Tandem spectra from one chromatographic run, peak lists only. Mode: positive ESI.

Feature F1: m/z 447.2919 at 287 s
```text
Peak: 143.071, Intensity: 141
Peak: 188.997, Intensity: 121
Peak: 191.115, Intensity: 123
Peak: 202.124, Intensity: 108
Peak: 269.093, Intensity: 112
Peak: 270.958, Intensity: 108
Peak: 303.198, Intensity: 108
Peak: 349.029, Intensity: 205
Peak: 365.142, Intensity: 119
Peak: 368.283, Intensity: 157
Peak: 379.297, Intensity: 123
Peak: 414.471, Intensity: 121
Peak: 445.257, Intensity: 106
Peak: 447.294, Intensity: 999
```

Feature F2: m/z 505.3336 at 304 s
```text
Peak: 84.046, Intensity: 96
Peak: 136.085, Intensity: 116
Peak: 143.071, Intensity: 98
Peak: 159.096, Intensity: 98
Peak: 164.915, Intensity: 95
Peak: 168.142, Intensity: 121
Peak: 228.951, Intensity: 100
Peak: 287.090, Intensity: 136
Peak: 304.313, Intensity: 93
Peak: 327.152, Intensity: 91
Peak: 332.959, Intensity: 107
Peak: 372.913, Intensity: 103
Peak: 391.079, Intensity: 91
Peak: 505.334, Intensity: 999
```

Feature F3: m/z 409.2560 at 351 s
```text
Peak: 115.013, Intensity: 67
Peak: 169.020, Intensity: 56
Peak: 182.022, Intensity: 68
Peak: 219.140, Intensity: 97
Peak: 230.138, Intensity: 66
Peak: 249.045, Intensity: 58
Peak: 267.202, Intensity: 78
Peak: 269.137, Intensity: 202
Peak: 270.142, Intensity: 58
Peak: 283.157, Intensity: 67
Peak: 286.138, Intensity: 63
Peak: 291.954, Intensity: 56
Peak: 294.262, Intensity: 76
Peak: 409.254, Intensity: 999
```

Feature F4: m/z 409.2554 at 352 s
```text
Peak: 81.888, Intensity: 92
Peak: 133.103, Intensity: 76
Peak: 167.100, Intensity: 76
Peak: 185.039, Intensity: 83
Peak: 214.972, Intensity: 92
Peak: 231.884, Intensity: 76
Peak: 267.107, Intensity: 83
Peak: 269.131, Intensity: 88
Peak: 287.960, Intensity: 76
Peak: 325.156, Intensity: 83
Peak: 339.220, Intensity: 89
Peak: 349.846, Intensity: 94
Peak: 368.268, Intensity: 79
Peak: 409.256, Intensity: 999
```

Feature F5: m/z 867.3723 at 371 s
```text
Peak: 232.969, Intensity: 46
Peak: 313.090, Intensity: 46
Peak: 341.171, Intensity: 44
Peak: 393.316, Intensity: 46
Peak: 412.842, Intensity: 45
Peak: 437.186, Intensity: 47
Peak: 451.213, Intensity: 44
Peak: 453.167, Intensity: 999
Peak: 454.174, Intensity: 309
Peak: 454.261, Intensity: 45
Peak: 455.165, Intensity: 102
Peak: 456.168, Intensity: 93
Peak: 511.972, Intensity: 50
Peak: 773.828, Intensity: 48
```

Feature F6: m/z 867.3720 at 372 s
```text
Peak: 438.216, Intensity: 41
Peak: 453.166, Intensity: 999
Peak: 454.171, Intensity: 416
Peak: 455.170, Intensity: 170
Peak: 456.166, Intensity: 76
```

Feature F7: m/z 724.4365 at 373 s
```text
Peak: 104.107, Intensity: 172
Peak: 120.093, Intensity: 126
Peak: 163.113, Intensity: 128
Peak: 184.076, Intensity: 131
Peak: 245.052, Intensity: 165
Peak: 288.146, Intensity: 128
Peak: 292.985, Intensity: 154
Peak: 312.370, Intensity: 126
Peak: 331.076, Intensity: 149
Peak: 339.004, Intensity: 167
Peak: 437.193, Intensity: 999
Peak: 438.200, Intensity: 250
Peak: 439.199, Intensity: 135
Peak: 564.720, Intensity: 131
```

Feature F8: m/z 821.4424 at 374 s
```text
Peak: 155.110, Intensity: 83
Peak: 203.061, Intensity: 93
Peak: 237.096, Intensity: 78
Peak: 280.907, Intensity: 82
Peak: 404.828, Intensity: 85
Peak: 407.239, Intensity: 341
Peak: 408.246, Intensity: 122
Peak: 417.155, Intensity: 106
Peak: 437.192, Intensity: 999
Peak: 437.312, Intensity: 87
Peak: 438.197, Intensity: 203
Peak: 453.162, Intensity: 170
Peak: 627.253, Intensity: 78
Peak: 644.042, Intensity: 82
```

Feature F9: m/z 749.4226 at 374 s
```text
Peak: 140.075, Intensity: 93
Peak: 184.076, Intensity: 89
Peak: 203.126, Intensity: 75
Peak: 319.958, Intensity: 77
Peak: 338.236, Intensity: 101
Peak: 367.147, Intensity: 120
Peak: 377.237, Intensity: 73
Peak: 389.191, Intensity: 82
Peak: 437.193, Intensity: 999
Peak: 438.198, Intensity: 214
Peak: 439.195, Intensity: 144
Peak: 445.325, Intensity: 75
Peak: 455.211, Intensity: 89
Peak: 503.081, Intensity: 90
```

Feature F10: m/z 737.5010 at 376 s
```text
Peak: 131.009, Intensity: 134
Peak: 181.072, Intensity: 104
Peak: 190.061, Intensity: 111
Peak: 313.995, Intensity: 91
Peak: 344.137, Intensity: 94
Peak: 356.177, Intensity: 134
Peak: 369.199, Intensity: 150
Peak: 407.236, Intensity: 125
Peak: 437.189, Intensity: 209
Peak: 438.204, Intensity: 104
Peak: 601.846, Intensity: 91
Peak: 635.019, Intensity: 91
Peak: 734.370, Intensity: 91
Peak: 737.500, Intensity: 999
```

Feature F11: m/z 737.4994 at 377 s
```text
Peak: 141.951, Intensity: 121
Peak: 164.918, Intensity: 121
Peak: 170.081, Intensity: 114
Peak: 185.098, Intensity: 136
Peak: 196.938, Intensity: 114
Peak: 351.175, Intensity: 121
Peak: 369.192, Intensity: 347
Peak: 369.382, Intensity: 130
Peak: 405.039, Intensity: 121
Peak: 407.241, Intensity: 132
Peak: 416.298, Intensity: 140
Peak: 419.838, Intensity: 136
Peak: 686.307, Intensity: 129
Peak: 737.502, Intensity: 999
```

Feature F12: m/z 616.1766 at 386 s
```text
Peak: 156.092, Intensity: 93
Peak: 227.102, Intensity: 88
Peak: 298.911, Intensity: 76
Peak: 368.955, Intensity: 90
Peak: 373.140, Intensity: 73
Peak: 459.182, Intensity: 81
Peak: 467.328, Intensity: 77
Peak: 544.157, Intensity: 81
Peak: 554.010, Intensity: 74
Peak: 555.218, Intensity: 99
Peak: 557.160, Intensity: 607
Peak: 558.162, Intensity: 110
Peak: 614.182, Intensity: 144
Peak: 616.177, Intensity: 999
```

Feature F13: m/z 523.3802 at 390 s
```text
Peak: 91.060, Intensity: 131
Peak: 95.010, Intensity: 119
Peak: 107.092, Intensity: 133
Peak: 144.093, Intensity: 129
Peak: 155.011, Intensity: 123
Peak: 155.878, Intensity: 123
Peak: 184.073, Intensity: 999
Peak: 185.078, Intensity: 320
Peak: 187.159, Intensity: 125
Peak: 189.163, Intensity: 127
Peak: 191.247, Intensity: 121
Peak: 337.277, Intensity: 216
Peak: 338.274, Intensity: 203
Peak: 362.905, Intensity: 127
```

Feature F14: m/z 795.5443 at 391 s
```text
Peak: 99.116, Intensity: 104
Peak: 101.075, Intensity: 98
Peak: 120.974, Intensity: 104
Peak: 164.921, Intensity: 114
Peak: 198.977, Intensity: 103
Peak: 249.026, Intensity: 124
Peak: 337.107, Intensity: 103
Peak: 393.261, Intensity: 241
Peak: 444.704, Intensity: 98
Peak: 462.831, Intensity: 96
Peak: 525.304, Intensity: 98
Peak: 654.786, Intensity: 106
Peak: 704.987, Intensity: 98
Peak: 795.545, Intensity: 999
```

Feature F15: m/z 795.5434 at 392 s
```text
Peak: 117.093, Intensity: 105
Peak: 159.069, Intensity: 84
Peak: 218.166, Intensity: 95
Peak: 313.274, Intensity: 78
Peak: 451.167, Intensity: 105
Peak: 542.584, Intensity: 78
Peak: 606.811, Intensity: 87
Peak: 607.570, Intensity: 86
Peak: 622.126, Intensity: 91
Peak: 636.171, Intensity: 84
Peak: 650.896, Intensity: 87
Peak: 690.214, Intensity: 91
Peak: 702.251, Intensity: 79
Peak: 795.548, Intensity: 999
```

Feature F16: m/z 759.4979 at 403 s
```text
Peak: 97.994, Intensity: 114
Peak: 184.072, Intensity: 498
Peak: 294.859, Intensity: 126
Peak: 348.186, Intensity: 201
Peak: 357.161, Intensity: 112
Peak: 390.808, Intensity: 108
Peak: 391.246, Intensity: 999
Peak: 391.318, Intensity: 169
Peak: 392.252, Intensity: 209
Peak: 393.257, Intensity: 124
Peak: 410.152, Intensity: 122
Peak: 603.334, Intensity: 112
Peak: 667.261, Intensity: 130
Peak: 692.272, Intensity: 116
```

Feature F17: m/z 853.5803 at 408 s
```text
Peak: 99.083, Intensity: 112
Peak: 184.085, Intensity: 126
Peak: 213.148, Intensity: 112
Peak: 241.104, Intensity: 142
Peak: 244.122, Intensity: 102
Peak: 291.197, Intensity: 120
Peak: 339.169, Intensity: 120
Peak: 345.728, Intensity: 148
Peak: 422.347, Intensity: 104
Peak: 459.252, Intensity: 150
Peak: 460.254, Intensity: 154
Peak: 519.317, Intensity: 175
Peak: 520.327, Intensity: 106
Peak: 853.585, Intensity: 999
```

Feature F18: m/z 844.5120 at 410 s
```text
Peak: 97.063, Intensity: 61
Peak: 104.107, Intensity: 246
Peak: 175.133, Intensity: 110
Peak: 184.070, Intensity: 146
Peak: 213.125, Intensity: 71
Peak: 337.279, Intensity: 57
Peak: 391.238, Intensity: 69
Peak: 459.247, Intensity: 142
Peak: 497.335, Intensity: 57
Peak: 515.306, Intensity: 60
Peak: 518.320, Intensity: 999
Peak: 519.324, Intensity: 273
Peak: 534.298, Intensity: 71
Peak: 552.308, Intensity: 60
```

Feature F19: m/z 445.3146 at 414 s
```text
Peak: 165.130, Intensity: 96
Peak: 175.164, Intensity: 93
Peak: 184.075, Intensity: 95
Peak: 240.102, Intensity: 98
Peak: 327.218, Intensity: 109
Peak: 359.264, Intensity: 107
Peak: 360.214, Intensity: 88
Peak: 367.175, Intensity: 95
Peak: 369.131, Intensity: 90
Peak: 380.856, Intensity: 107
Peak: 401.166, Intensity: 88
Peak: 410.926, Intensity: 91
Peak: 419.170, Intensity: 109
Peak: 445.314, Intensity: 999
```

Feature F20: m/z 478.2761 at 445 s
```text
Peak: 98.983, Intensity: 160
Peak: 117.073, Intensity: 116
Peak: 118.000, Intensity: 109
Peak: 142.027, Intensity: 112
Peak: 239.075, Intensity: 135
Peak: 260.194, Intensity: 128
Peak: 305.102, Intensity: 118
Peak: 310.307, Intensity: 248
Peak: 341.305, Intensity: 999
Peak: 361.193, Intensity: 132
Peak: 378.927, Intensity: 109
Peak: 421.209, Intensity: 112
Peak: 424.762, Intensity: 109
Peak: 478.277, Intensity: 208
```

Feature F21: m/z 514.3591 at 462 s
```text
Peak: 85.099, Intensity: 346
Peak: 89.003, Intensity: 363
Peak: 89.066, Intensity: 385
Peak: 133.083, Intensity: 553
Peak: 143.016, Intensity: 999
Peak: 146.114, Intensity: 374
Peak: 169.195, Intensity: 424
Peak: 175.132, Intensity: 698
Peak: 220.215, Intensity: 380
Peak: 329.205, Intensity: 430
Peak: 331.215, Intensity: 396
Peak: 389.248, Intensity: 391
Peak: 415.196, Intensity: 407
Peak: 495.381, Intensity: 832
```

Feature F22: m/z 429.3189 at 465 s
```text
Peak: 90.977, Intensity: 81
Peak: 107.090, Intensity: 105
Peak: 136.110, Intensity: 82
Peak: 165.097, Intensity: 88
Peak: 183.177, Intensity: 91
Peak: 191.115, Intensity: 81
Peak: 193.917, Intensity: 92
Peak: 215.033, Intensity: 98
Peak: 225.037, Intensity: 82
Peak: 254.889, Intensity: 88
Peak: 287.960, Intensity: 82
Peak: 309.282, Intensity: 84
Peak: 408.828, Intensity: 86
Peak: 429.317, Intensity: 999
```

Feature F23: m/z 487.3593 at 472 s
```text
Peak: 85.066, Intensity: 143
Peak: 97.063, Intensity: 113
Peak: 98.986, Intensity: 121
Peak: 143.002, Intensity: 128
Peak: 158.916, Intensity: 134
Peak: 185.117, Intensity: 128
Peak: 186.923, Intensity: 113
Peak: 189.021, Intensity: 126
Peak: 214.185, Intensity: 145
Peak: 315.183, Intensity: 136
Peak: 385.240, Intensity: 119
Peak: 387.263, Intensity: 121
Peak: 485.331, Intensity: 115
Peak: 487.363, Intensity: 999
```

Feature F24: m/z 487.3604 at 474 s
```text
Peak: 150.945, Intensity: 91
Peak: 151.032, Intensity: 57
Peak: 171.021, Intensity: 58
Peak: 191.181, Intensity: 74
Peak: 211.916, Intensity: 97
Peak: 237.135, Intensity: 74
Peak: 269.197, Intensity: 85
Peak: 271.059, Intensity: 65
Peak: 282.237, Intensity: 91
Peak: 302.157, Intensity: 95
Peak: 374.316, Intensity: 77
Peak: 427.214, Intensity: 105
Peak: 485.401, Intensity: 77
Peak: 487.363, Intensity: 999
```

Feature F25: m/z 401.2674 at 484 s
```text
Peak: 48.032, Intensity: 99
Peak: 89.115, Intensity: 114
Peak: 98.069, Intensity: 114
Peak: 121.101, Intensity: 129
Peak: 125.000, Intensity: 125
Peak: 161.129, Intensity: 103
Peak: 184.075, Intensity: 136
Peak: 190.986, Intensity: 114
Peak: 219.145, Intensity: 88
Peak: 261.038, Intensity: 110
Peak: 264.263, Intensity: 138
Peak: 297.302, Intensity: 157
Peak: 343.131, Intensity: 95
Peak: 399.305, Intensity: 999
```

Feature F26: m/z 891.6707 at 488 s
```text
Peak: 117.099, Intensity: 46
Peak: 184.075, Intensity: 51
Peak: 377.269, Intensity: 45
Peak: 377.321, Intensity: 48
Peak: 422.276, Intensity: 43
Peak: 441.288, Intensity: 40
Peak: 536.166, Intensity: 52
Peak: 537.292, Intensity: 49
Peak: 537.395, Intensity: 999
Peak: 537.467, Intensity: 56
Peak: 538.396, Intensity: 354
Peak: 539.402, Intensity: 160
Peak: 603.774, Intensity: 43
Peak: 611.240, Intensity: 43
```

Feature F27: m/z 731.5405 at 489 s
```text
Peak: 131.050, Intensity: 75
Peak: 184.074, Intensity: 446
Peak: 186.081, Intensity: 59
Peak: 209.113, Intensity: 61
Peak: 216.935, Intensity: 61
Peak: 278.991, Intensity: 60
Peak: 282.766, Intensity: 63
Peak: 317.141, Intensity: 62
Peak: 377.227, Intensity: 82
Peak: 377.266, Intensity: 999
Peak: 378.267, Intensity: 242
Peak: 396.325, Intensity: 81
Peak: 633.462, Intensity: 119
Peak: 641.396, Intensity: 67
```

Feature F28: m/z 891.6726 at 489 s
```text
Peak: 50.899, Intensity: 65
Peak: 184.073, Intensity: 67
Peak: 226.061, Intensity: 70
Peak: 375.151, Intensity: 73
Peak: 377.259, Intensity: 82
Peak: 377.274, Intensity: 64
Peak: 379.233, Intensity: 64
Peak: 487.757, Intensity: 78
Peak: 489.299, Intensity: 70
Peak: 537.395, Intensity: 999
Peak: 538.398, Intensity: 473
Peak: 539.401, Intensity: 156
Peak: 540.400, Intensity: 87
Peak: 891.677, Intensity: 67
```

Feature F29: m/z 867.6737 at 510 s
```text
Peak: 184.074, Intensity: 66
Peak: 198.095, Intensity: 61
Peak: 312.107, Intensity: 64
Peak: 333.882, Intensity: 59
Peak: 349.267, Intensity: 61
Peak: 438.048, Intensity: 72
Peak: 508.322, Intensity: 72
Peak: 523.452, Intensity: 60
Peak: 537.394, Intensity: 999
Peak: 538.291, Intensity: 61
Peak: 538.399, Intensity: 374
Peak: 539.401, Intensity: 193
Peak: 679.347, Intensity: 68
Peak: 754.541, Intensity: 72
```

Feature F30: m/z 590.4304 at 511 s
```text
Peak: 108.088, Intensity: 732
Peak: 115.076, Intensity: 538
Peak: 117.091, Intensity: 307
Peak: 137.108, Intensity: 692
Peak: 166.128, Intensity: 323
Peak: 175.136, Intensity: 476
Peak: 193.140, Intensity: 312
Peak: 322.785, Intensity: 307
Peak: 331.272, Intensity: 338
Peak: 341.142, Intensity: 312
Peak: 380.701, Intensity: 348
Peak: 501.239, Intensity: 323
Peak: 547.164, Intensity: 302
Peak: 590.424, Intensity: 999
```

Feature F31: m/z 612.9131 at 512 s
```text
Peak: 183.167, Intensity: 479
Peak: 183.207, Intensity: 479
Peak: 186.122, Intensity: 652
Peak: 199.137, Intensity: 570
Peak: 215.143, Intensity: 834
Peak: 226.124, Intensity: 636
Peak: 227.195, Intensity: 520
Peak: 233.176, Intensity: 652
Peak: 246.030, Intensity: 553
Peak: 313.274, Intensity: 561
Peak: 447.288, Intensity: 644
Peak: 512.400, Intensity: 561
Peak: 548.993, Intensity: 487
Peak: 612.910, Intensity: 999
```

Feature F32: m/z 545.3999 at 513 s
```text
Peak: 184.077, Intensity: 98
Peak: 187.007, Intensity: 100
Peak: 265.217, Intensity: 106
Peak: 283.261, Intensity: 95
Peak: 329.263, Intensity: 123
Peak: 367.011, Intensity: 102
Peak: 367.334, Intensity: 104
Peak: 379.277, Intensity: 89
Peak: 380.290, Intensity: 137
Peak: 381.151, Intensity: 118
Peak: 382.246, Intensity: 89
Peak: 421.319, Intensity: 98
Peak: 487.270, Intensity: 118
Peak: 545.400, Intensity: 999
```

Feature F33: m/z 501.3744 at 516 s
```text
Peak: 123.080, Intensity: 53
Peak: 141.062, Intensity: 62
Peak: 165.097, Intensity: 72
Peak: 167.080, Intensity: 74
Peak: 169.054, Intensity: 52
Peak: 175.108, Intensity: 69
Peak: 179.068, Intensity: 60
Peak: 196.060, Intensity: 55
Peak: 239.065, Intensity: 55
Peak: 373.275, Intensity: 53
Peak: 411.280, Intensity: 54
Peak: 421.220, Intensity: 62
Peak: 436.335, Intensity: 76
Peak: 501.375, Intensity: 999
```

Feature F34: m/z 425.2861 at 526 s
```text
Peak: 109.100, Intensity: 150
Peak: 152.038, Intensity: 111
Peak: 170.004, Intensity: 132
Peak: 184.072, Intensity: 143
Peak: 195.068, Intensity: 154
Peak: 247.004, Intensity: 115
Peak: 251.176, Intensity: 130
Peak: 299.186, Intensity: 111
Peak: 343.208, Intensity: 113
Peak: 373.324, Intensity: 124
Peak: 407.363, Intensity: 113
Peak: 411.316, Intensity: 135
Peak: 423.275, Intensity: 182
Peak: 425.288, Intensity: 999
```

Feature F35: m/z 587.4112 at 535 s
```text
Peak: 111.044, Intensity: 101
Peak: 153.089, Intensity: 101
Peak: 189.128, Intensity: 114
Peak: 216.131, Intensity: 137
Peak: 232.141, Intensity: 190
Peak: 260.132, Intensity: 125
Peak: 262.144, Intensity: 166
Peak: 280.150, Intensity: 291
Peak: 358.201, Intensity: 111
Peak: 422.259, Intensity: 134
Peak: 478.250, Intensity: 137
Peak: 505.331, Intensity: 125
Peak: 530.341, Intensity: 203
Peak: 587.415, Intensity: 999
```

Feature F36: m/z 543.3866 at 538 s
```text
Peak: 88.049, Intensity: 86
Peak: 170.962, Intensity: 97
Peak: 178.086, Intensity: 97
Peak: 255.041, Intensity: 92
Peak: 256.257, Intensity: 82
Peak: 261.147, Intensity: 120
Peak: 285.097, Intensity: 87
Peak: 285.271, Intensity: 97
Peak: 326.129, Intensity: 86
Peak: 341.189, Intensity: 90
Peak: 379.255, Intensity: 89
Peak: 425.302, Intensity: 94
Peak: 540.303, Intensity: 89
Peak: 543.382, Intensity: 999
```

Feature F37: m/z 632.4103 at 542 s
```text
Peak: 109.107, Intensity: 146
Peak: 217.142, Intensity: 142
Peak: 243.117, Intensity: 159
Peak: 348.150, Intensity: 157
Peak: 387.168, Intensity: 148
Peak: 402.307, Intensity: 142
Peak: 403.212, Intensity: 163
Peak: 460.272, Intensity: 196
Peak: 520.291, Intensity: 268
Peak: 527.300, Intensity: 146
Peak: 576.381, Intensity: 245
Peak: 629.418, Intensity: 262
Peak: 630.406, Intensity: 235
Peak: 632.411, Intensity: 999
```

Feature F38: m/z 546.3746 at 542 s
```text
Peak: 108.044, Intensity: 136
Peak: 151.118, Intensity: 127
Peak: 217.118, Intensity: 131
Peak: 225.077, Intensity: 181
Peak: 269.097, Intensity: 127
Peak: 276.157, Intensity: 175
Peak: 285.294, Intensity: 144
Peak: 351.256, Intensity: 129
Peak: 372.219, Intensity: 134
Peak: 398.667, Intensity: 125
Peak: 434.247, Intensity: 254
Peak: 435.252, Intensity: 146
Peak: 437.210, Intensity: 232
Peak: 546.373, Intensity: 999
```

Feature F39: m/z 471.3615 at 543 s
```text
Peak: 97.102, Intensity: 90
Peak: 114.064, Intensity: 86
Peak: 198.184, Intensity: 121
Peak: 209.118, Intensity: 116
Peak: 227.033, Intensity: 92
Peak: 299.275, Intensity: 88
Peak: 341.009, Intensity: 111
Peak: 391.358, Intensity: 97
Peak: 395.478, Intensity: 97
Peak: 413.249, Intensity: 112
Peak: 430.235, Intensity: 105
Peak: 447.449, Intensity: 105
Peak: 468.365, Intensity: 112
Peak: 471.361, Intensity: 999
```

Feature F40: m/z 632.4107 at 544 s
```text
Peak: 127.081, Intensity: 142
Peak: 290.141, Intensity: 158
Peak: 302.222, Intensity: 181
Peak: 348.141, Intensity: 154
Peak: 377.245, Intensity: 142
Peak: 408.165, Intensity: 175
Peak: 460.265, Intensity: 485
Peak: 520.284, Intensity: 312
Peak: 521.290, Intensity: 331
Peak: 572.394, Intensity: 216
Peak: 575.354, Intensity: 206
Peak: 630.394, Intensity: 234
Peak: 630.408, Intensity: 169
Peak: 632.412, Intensity: 999
```

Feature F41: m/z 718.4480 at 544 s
```text
Peak: 164.076, Intensity: 133
Peak: 173.138, Intensity: 119
Peak: 184.906, Intensity: 121
Peak: 266.068, Intensity: 131
Peak: 303.176, Intensity: 119
Peak: 355.261, Intensity: 140
Peak: 577.513, Intensity: 149
Peak: 577.593, Intensity: 124
Peak: 578.508, Intensity: 217
Peak: 579.525, Intensity: 196
Peak: 606.317, Intensity: 122
Peak: 658.432, Intensity: 206
Peak: 716.443, Intensity: 140
Peak: 718.448, Intensity: 999
```

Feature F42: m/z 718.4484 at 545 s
```text
Peak: 148.105, Intensity: 153
Peak: 184.075, Intensity: 283
Peak: 259.210, Intensity: 185
Peak: 323.302, Intensity: 155
Peak: 334.164, Intensity: 181
Peak: 374.158, Intensity: 153
Peak: 577.510, Intensity: 209
Peak: 578.518, Intensity: 219
Peak: 606.334, Intensity: 173
Peak: 609.438, Intensity: 151
Peak: 658.421, Intensity: 147
Peak: 659.444, Intensity: 298
Peak: 715.441, Intensity: 215
Peak: 718.450, Intensity: 999
```

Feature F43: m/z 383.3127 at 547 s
```text
Peak: 93.073, Intensity: 164
Peak: 94.090, Intensity: 140
Peak: 107.088, Intensity: 126
Peak: 109.102, Intensity: 162
Peak: 111.082, Intensity: 145
Peak: 114.088, Intensity: 138
Peak: 157.022, Intensity: 131
Peak: 177.079, Intensity: 126
Peak: 187.990, Intensity: 138
Peak: 212.076, Intensity: 140
Peak: 321.326, Intensity: 150
Peak: 324.329, Intensity: 181
Peak: 381.337, Intensity: 143
Peak: 383.313, Intensity: 999
```

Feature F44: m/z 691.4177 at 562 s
```text
Peak: 86.099, Intensity: 119
Peak: 116.081, Intensity: 122
Peak: 184.071, Intensity: 195
Peak: 262.185, Intensity: 91
Peak: 279.122, Intensity: 119
Peak: 331.205, Intensity: 91
Peak: 339.308, Intensity: 88
Peak: 390.246, Intensity: 91
Peak: 446.191, Intensity: 92
Peak: 446.260, Intensity: 86
Peak: 447.296, Intensity: 151
Peak: 513.358, Intensity: 107
Peak: 689.495, Intensity: 159
Peak: 691.419, Intensity: 999
```

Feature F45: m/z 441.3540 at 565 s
```text
Peak: 125.022, Intensity: 113
Peak: 137.066, Intensity: 124
Peak: 177.014, Intensity: 152
Peak: 219.837, Intensity: 100
Peak: 259.095, Intensity: 141
Peak: 268.142, Intensity: 102
Peak: 274.145, Intensity: 128
Peak: 286.223, Intensity: 124
Peak: 297.850, Intensity: 102
Peak: 310.308, Intensity: 102
Peak: 328.183, Intensity: 161
Peak: 328.221, Intensity: 113
Peak: 439.314, Intensity: 115
Peak: 441.357, Intensity: 999
```

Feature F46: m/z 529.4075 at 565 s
```text
Peak: 91.051, Intensity: 134
Peak: 93.073, Intensity: 125
Peak: 104.063, Intensity: 155
Peak: 167.068, Intensity: 127
Peak: 185.081, Intensity: 596
Peak: 195.071, Intensity: 141
Peak: 211.057, Intensity: 166
Peak: 230.141, Intensity: 127
Peak: 235.095, Intensity: 137
Peak: 245.909, Intensity: 125
Peak: 290.093, Intensity: 132
Peak: 355.296, Intensity: 125
Peak: 369.074, Intensity: 127
Peak: 529.403, Intensity: 999
```

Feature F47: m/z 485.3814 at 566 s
```text
Peak: 91.057, Intensity: 81
Peak: 97.077, Intensity: 88
Peak: 127.077, Intensity: 109
Peak: 135.002, Intensity: 107
Peak: 181.126, Intensity: 93
Peak: 185.142, Intensity: 86
Peak: 198.829, Intensity: 91
Peak: 205.125, Intensity: 89
Peak: 215.068, Intensity: 89
Peak: 226.082, Intensity: 83
Peak: 230.138, Intensity: 93
Peak: 341.311, Intensity: 81
Peak: 378.370, Intensity: 102
Peak: 485.382, Intensity: 999
```

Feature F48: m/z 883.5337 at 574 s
```text
Peak: 137.107, Intensity: 79
Peak: 146.980, Intensity: 83
Peak: 184.072, Intensity: 79
Peak: 217.105, Intensity: 88
Peak: 305.980, Intensity: 153
Peak: 306.986, Intensity: 79
Peak: 309.936, Intensity: 83
Peak: 416.180, Intensity: 84
Peak: 528.297, Intensity: 81
Peak: 551.364, Intensity: 90
Peak: 674.216, Intensity: 77
Peak: 866.043, Intensity: 77
Peak: 881.479, Intensity: 100
Peak: 883.536, Intensity: 999
```

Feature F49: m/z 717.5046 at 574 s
```text
Peak: 87.046, Intensity: 206
Peak: 117.090, Intensity: 612
Peak: 175.134, Intensity: 379
Peak: 184.074, Intensity: 961
Peak: 215.148, Intensity: 206
Peak: 233.175, Intensity: 395
Peak: 482.306, Intensity: 264
Peak: 485.700, Intensity: 200
Peak: 549.388, Intensity: 208
Peak: 575.502, Intensity: 248
Peak: 577.515, Intensity: 999
Peak: 577.578, Intensity: 216
Peak: 654.464, Intensity: 203
Peak: 679.450, Intensity: 251
```

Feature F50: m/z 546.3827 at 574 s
```text
Peak: 167.069, Intensity: 187
Peak: 183.067, Intensity: 178
Peak: 185.082, Intensity: 147
Peak: 201.075, Intensity: 110
Peak: 237.075, Intensity: 111
Peak: 351.175, Intensity: 111
Peak: 377.193, Intensity: 148
Peak: 435.249, Intensity: 108
Peak: 437.213, Intensity: 128
Peak: 489.311, Intensity: 171
Peak: 490.318, Intensity: 107
Peak: 543.430, Intensity: 152
Peak: 544.364, Intensity: 222
Peak: 546.376, Intensity: 999
```

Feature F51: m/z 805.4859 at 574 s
```text
Peak: 121.103, Intensity: 147
Peak: 146.984, Intensity: 167
Peak: 184.075, Intensity: 999
Peak: 233.176, Intensity: 224
Peak: 277.141, Intensity: 140
Peak: 321.009, Intensity: 138
Peak: 413.266, Intensity: 140
Peak: 415.173, Intensity: 184
Peak: 422.319, Intensity: 140
Peak: 423.287, Intensity: 158
Peak: 464.305, Intensity: 156
Peak: 471.245, Intensity: 189
Peak: 527.302, Intensity: 143
Peak: 622.477, Intensity: 182
```

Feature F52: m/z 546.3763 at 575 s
```text
Peak: 137.061, Intensity: 141
Peak: 165.055, Intensity: 306
Peak: 183.066, Intensity: 322
Peak: 185.078, Intensity: 139
Peak: 376.180, Intensity: 108
Peak: 378.190, Intensity: 136
Peak: 432.232, Intensity: 150
Peak: 434.252, Intensity: 262
Peak: 435.265, Intensity: 145
Peak: 437.207, Intensity: 104
Peak: 489.314, Intensity: 103
Peak: 543.426, Intensity: 186
Peak: 544.431, Intensity: 146
Peak: 546.377, Intensity: 999
```

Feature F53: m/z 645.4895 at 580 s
```text
Peak: 88.051, Intensity: 377
Peak: 148.009, Intensity: 367
Peak: 161.136, Intensity: 473
Peak: 190.898, Intensity: 351
Peak: 280.144, Intensity: 345
Peak: 292.158, Intensity: 345
Peak: 348.342, Intensity: 351
Peak: 474.291, Intensity: 813
Peak: 507.259, Intensity: 351
Peak: 586.411, Intensity: 489
Peak: 586.505, Intensity: 473
Peak: 642.426, Intensity: 558
Peak: 643.450, Intensity: 473
Peak: 645.486, Intensity: 999
```

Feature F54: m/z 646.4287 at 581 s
```text
Peak: 216.099, Intensity: 52
Peak: 234.151, Intensity: 53
Peak: 235.127, Intensity: 60
Peak: 262.143, Intensity: 58
Peak: 278.138, Intensity: 52
Peak: 280.156, Intensity: 168
Peak: 283.116, Intensity: 79
Peak: 391.213, Intensity: 50
Peak: 534.307, Intensity: 97
Peak: 586.402, Intensity: 80
Peak: 587.406, Intensity: 106
Peak: 642.912, Intensity: 55
Peak: 644.411, Intensity: 66
Peak: 646.428, Intensity: 999
```

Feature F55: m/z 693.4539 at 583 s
```text
Peak: 98.982, Intensity: 77
Peak: 180.957, Intensity: 113
Peak: 184.076, Intensity: 113
Peak: 207.063, Intensity: 77
Peak: 231.210, Intensity: 70
Peak: 365.212, Intensity: 68
Peak: 389.203, Intensity: 80
Peak: 437.217, Intensity: 245
Peak: 475.278, Intensity: 117
Peak: 505.350, Intensity: 211
Peak: 691.366, Intensity: 90
Peak: 691.456, Intensity: 75
Peak: 691.498, Intensity: 113
Peak: 693.454, Intensity: 999
```

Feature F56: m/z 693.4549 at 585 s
```text
Peak: 167.070, Intensity: 229
Peak: 184.073, Intensity: 250
Peak: 190.905, Intensity: 180
Peak: 478.320, Intensity: 182
Peak: 505.357, Intensity: 591
Peak: 519.335, Intensity: 180
Peak: 534.079, Intensity: 182
Peak: 551.499, Intensity: 239
Peak: 605.421, Intensity: 182
Peak: 689.527, Intensity: 193
Peak: 690.519, Intensity: 185
Peak: 691.441, Intensity: 398
Peak: 691.500, Intensity: 219
Peak: 693.459, Intensity: 999
```

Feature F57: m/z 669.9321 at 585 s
```text
Peak: 87.046, Intensity: 220
Peak: 88.049, Intensity: 146
Peak: 119.877, Intensity: 174
Peak: 200.120, Intensity: 178
Peak: 203.126, Intensity: 222
Peak: 258.173, Intensity: 144
Peak: 283.261, Intensity: 150
Peak: 287.185, Intensity: 242
Peak: 623.463, Intensity: 148
Peak: 666.953, Intensity: 194
Peak: 667.374, Intensity: 294
Peak: 667.451, Intensity: 180
Peak: 667.945, Intensity: 224
Peak: 669.930, Intensity: 999
```

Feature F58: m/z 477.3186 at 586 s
```text
Peak: 109.103, Intensity: 125
Peak: 153.011, Intensity: 178
Peak: 153.055, Intensity: 211
Peak: 171.066, Intensity: 231
Peak: 174.903, Intensity: 139
Peak: 186.092, Intensity: 149
Peak: 198.041, Intensity: 129
Peak: 209.137, Intensity: 137
Peak: 251.049, Intensity: 201
Peak: 307.116, Intensity: 131
Peak: 365.191, Intensity: 405
Peak: 371.261, Intensity: 147
Peak: 475.244, Intensity: 129
Peak: 477.319, Intensity: 999
```

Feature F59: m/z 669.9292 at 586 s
```text
Peak: 87.047, Intensity: 215
Peak: 200.120, Intensity: 421
Peak: 203.126, Intensity: 181
Peak: 249.114, Intensity: 167
Peak: 334.845, Intensity: 146
Peak: 337.104, Intensity: 163
Peak: 397.213, Intensity: 156
Peak: 418.260, Intensity: 173
Peak: 483.370, Intensity: 150
Peak: 508.380, Intensity: 167
Peak: 663.042, Intensity: 177
Peak: 667.631, Intensity: 219
Peak: 667.939, Intensity: 223
Peak: 669.934, Intensity: 999
```

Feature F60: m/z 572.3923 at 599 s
```text
Peak: 174.131, Intensity: 135
Peak: 175.113, Intensity: 113
Peak: 202.122, Intensity: 170
Peak: 220.135, Intensity: 123
Peak: 248.126, Intensity: 374
Peak: 266.135, Intensity: 128
Peak: 331.235, Intensity: 156
Peak: 400.250, Intensity: 163
Peak: 460.261, Intensity: 301
Peak: 461.288, Intensity: 101
Peak: 462.276, Intensity: 172
Peak: 512.369, Intensity: 155
Peak: 569.436, Intensity: 103
Peak: 572.392, Intensity: 999
```

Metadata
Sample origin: Mus musculus
Mass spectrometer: maXis
Run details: method: extraction ethanol-water (9:1); C18 positive ESI; extract: ethanol-water (9:1); health: healthy; genotype: germ free; sex: female
Study: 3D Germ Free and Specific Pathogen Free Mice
